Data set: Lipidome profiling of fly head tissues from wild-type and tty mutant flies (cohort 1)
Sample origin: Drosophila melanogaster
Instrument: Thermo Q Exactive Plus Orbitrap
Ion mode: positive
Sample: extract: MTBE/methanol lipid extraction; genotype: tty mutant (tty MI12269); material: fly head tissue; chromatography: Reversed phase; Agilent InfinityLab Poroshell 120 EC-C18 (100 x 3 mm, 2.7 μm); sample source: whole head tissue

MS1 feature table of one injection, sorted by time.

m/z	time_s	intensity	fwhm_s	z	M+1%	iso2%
876.765	972	1.5e5	10	-	-	-
589.948	972	1.4e5	16	-	-	-
460.363	972	1.3e5	9	-	-	-
339.345	973	1.3e5	22	-	-	-
445.278	973	1.0e5	10	-	-	-
467.409	973	9.5e4	11	-	-	-
593.529	973	7.5e4	4	-	-	-
684.614	974	1.2e5	9	-	-	-
388.342	974	8.4e4	4	-	-	-
719.691	974	1.3e5	6	-	-	-
852.763	974	1.1e5	3	-	-	-
764.574	974	9.4e4	4	-	-	-
384.296	974	7.6e4	4	-	-	-
828.792	975	3.3e5	8	-	-	-
307.248	975	1.4e5	9	-	-	-
402.227	975	7.7e4	7	-	-	-
913.892	975	4.3e5	10	1	66	22
447.347	975	1.3e5	9	-	-	-
830.722	976	1.7e5	9	-	-	-
332.149	976	1.6e5	5	-	-	-
899.876	976	3.9e5	8	1	70	-
344.157	976	9.2e4	9	-	-	-
524.475	977	3.1e5	3	-	-	-
926.802	977	2.6e5	12	-	-	-
742.538	977	1.7e5	19	-	-	-
823.508	977	1.7e5	9	1	55	-
731.578	977	1.5e5	15	-	-	-
829.716	977	2.8e5	10	-	-	-
591.947	977	1.7e5	16	-	-	-
430.888	977	1.3e5	5	-	-	-
822.012	977	1.2e5	10	1	82	-
843.682	977	1.2e5	6	-	-	-
327.008	977	1.1e5	7	-	-	-
577.478	977	1.1e5	5	-	-	-
377.320	978	1.4e5	7	-	-	-
853.767	978	1.0e5	5	-	-	-
856.735	978	8.2e4	12	-	-	-
812.762	979	3.0e5	12	-	-	-
879.783	979	1.6e5	6	-	-	-
878.779	979	1.6e5	9	-	-	-
450.333	979	1.0e5	4	-	-	-
578.522	979	4.2e5	13	-	-	-
927.805	979	2.6e5	12	-	-	-
831.744	979	2.6e5	11	-	-	-
827.769	979	2.4e5	8	-	-	-
805.729	979	2.3e5	12	-	-	-
910.861	979	2.2e5	9	-	-	-
849.558	979	1.5e5	12	1	75	-
551.494	979	1.5e5	11	-	-	-
847.992	979	1.2e5	9	-	-	-
575.466	979	9.8e4	3	-	-	-
479.393	979	8.4e4	5	-	-	-
313.273	980	1.2e5	15	-	-	-
486.355	980	1.1e5	11	-	-	-
577.509	980	1.0e5	5	-	-	-
534.886	980	7.9e4	6	-	-	-
745.558	980	7.3e4	5	-	-	-
547.472	982	1.5e5	5	-	-	-
306.264	982	1.0e5	15	-	-	-
399.347	982	8.9e4	6	-	-	-
855.731	982	3.3e5	12	-	-	-
577.487	982	1.3e5	8	-	-	-
447.347	983	1.0e5	3	-	-	-
432.885	984	1.9e5	5	-	-	-
575.465	984	9.0e4	7	-	-	-
759.222	984	7.9e4	4	-	-	-
307.248	985	1.0e5	4	-	-	-
847.977	985	9.2e4	8	-	-	-
450.333	985	8.1e4	4	-	-	-
589.948	985	1.1e5	3	-	-	-
840.783	986	2.5e5	7	-	-	-
563.503	986	1.5e5	9	-	-	-
755.696	986	1.3e5	13	-	-	-
870.703	986	7.0e4	7	-	-	-
563.916	986	1.5e5	349	-	-	-
601.519	986	1.1e5	9	-	-	-
308.279	986	8.5e4	6	-	-	-
726.661	987	1.1e5	13	-	-	-
970.879	987	3.0e5	11	-	-	-
407.283	987	6.5e4	3	-	-	-
878.798	988	4.4e5	7	-	-	-
841.726	988	3.6e5	7	-	-	-
368.264	988	1.5e5	12	-	-	-
479.393	988	1.2e5	8	-	-	-
857.760	988	1.1e5	4	-	-	-
780.745	988	1.1e5	8	-	-	-
537.488	988	1.0e5	6	-	-	-
942.848	988	9.6e4	6	-	-	-
402.227	988	9.5e4	4	-	-	-
577.479	989	6.8e4	16	-	-	-
984.896	989	3.2e5	10	1	61	32
842.728	989	2.5e5	6	1	36	-
662.587	989	2.0e5	7	-	-	-
971.883	989	1.8e5	9	-	-	-
521.440	989	1.3e5	15	-	-	-
473.440	989	1.2e5	21	-	-	-
830.725	989	1.1e5	9	-	-	-
575.474	989	9.2e4	5	-	-	-
450.277	989	8.5e4	4	-	-	-
400.254	989	6.0e4	5	-	-	-
